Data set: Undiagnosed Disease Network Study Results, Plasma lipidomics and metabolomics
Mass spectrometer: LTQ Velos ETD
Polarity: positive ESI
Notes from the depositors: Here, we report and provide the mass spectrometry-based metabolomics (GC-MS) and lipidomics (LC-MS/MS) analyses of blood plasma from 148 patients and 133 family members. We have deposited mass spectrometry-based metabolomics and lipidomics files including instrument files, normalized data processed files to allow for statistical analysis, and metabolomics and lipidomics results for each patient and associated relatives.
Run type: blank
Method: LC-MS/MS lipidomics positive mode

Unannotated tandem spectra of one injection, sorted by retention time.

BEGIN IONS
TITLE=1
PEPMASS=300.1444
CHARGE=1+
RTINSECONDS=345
81.0165 67
115.0603 50
123.1090 54
176.1017 55
184.1868 57
240.2778 202
241.0020 58
242.1128 51
258.2735 237
265.1660 54
268.2245 88
272.0233 90
282.2558 783
283.3105 999
END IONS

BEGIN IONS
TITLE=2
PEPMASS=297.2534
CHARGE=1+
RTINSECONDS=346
156.1129 100
182.1563 37
193.0893 37
209.2481 80
219.2712 53
233.2471 45
237.2158 64
239.2322 45
251.2415 72
255.1999 53
261.1920 105
265.3035 83
279.2552 999
280.2975 44
END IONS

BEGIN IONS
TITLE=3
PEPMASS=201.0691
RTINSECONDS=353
103.0954 292
114.1444 409
140.0173 217
140.8752 224
142.1063 791
158.0242 425
159.9949 999
173.1812 537
183.1282 606
183.7898 204
185.1476 138
END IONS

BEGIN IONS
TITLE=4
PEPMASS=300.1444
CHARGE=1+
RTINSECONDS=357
182.0993 80
200.0064 79
214.1901 63
240.1374 195
241.1023 86
242.0663 127
243.9803 85
257.0926 109
258.1844 74
265.1955 105
268.2811 72
272.2110 71
282.2793 999
283.1927 894
END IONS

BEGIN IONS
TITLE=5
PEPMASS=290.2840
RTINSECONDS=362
169.1409 109
184.8822 46
210.9699 63
220.1737 36
227.0354 129
229.9713 37
248.1421 102
254.3179 52
255.2965 44
271.9782 131
273.0674 999
273.9573 33
END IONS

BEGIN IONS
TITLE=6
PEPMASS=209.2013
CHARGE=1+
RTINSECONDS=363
100.1013 192
110.1034 60
123.1351 44
135.1293 48
139.0992 194
149.0101 416
150.1745 50
151.0358 62
152.0723 53
153.0284 50
163.1590 77
182.1587 230
191.0710 999
200.8464 54
END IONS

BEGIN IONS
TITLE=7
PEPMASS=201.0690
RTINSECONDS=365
71.0688 156
99.0885 281
112.8779 173
141.0147 107
142.0766 512
142.9618 346
155.0328 349
156.9577 185
157.9254 153
159.9277 999
173.0161 122
177.8745 272
183.0045 435
184.0010 427
END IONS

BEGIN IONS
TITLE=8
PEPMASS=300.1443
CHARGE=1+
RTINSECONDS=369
99.0933 40
115.1508 56
123.0673 89
171.9237 135
211.2380 60
213.2728 59
226.2222 45
229.0283 49
241.1454 97
254.2800 82
258.3253 83
265.2714 54
282.1547 876
283.2332 999
END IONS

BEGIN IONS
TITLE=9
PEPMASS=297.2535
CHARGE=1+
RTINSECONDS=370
111.0888 47
116.0249 37
151.1318 45
155.9670 108
209.2437 74
223.1202 43
237.2648 78
251.2122 77
261.1382 53
265.2065 107
269.2908 44
279.1669 999
280.1495 46
281.0585 78
END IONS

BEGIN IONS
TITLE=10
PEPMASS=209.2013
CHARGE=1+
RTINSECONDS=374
110.9899 46
121.1611 64
123.1248 43
125.0479 57
133.0679 101
136.9940 35
145.1212 56
147.1023 43
149.0498 892
151.0667 98
153.1745 46
167.0669 622
182.1863 442
191.0788 999
END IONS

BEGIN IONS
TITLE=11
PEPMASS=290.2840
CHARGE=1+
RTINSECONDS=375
169.1070 139
190.2451 46
227.0435 159
230.0991 64
231.1521 39
249.1904 34
262.2973 31
273.2746 999
END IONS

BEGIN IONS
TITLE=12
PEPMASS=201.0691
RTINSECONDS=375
142.0349 17
159.9696 6
201.0691 999
END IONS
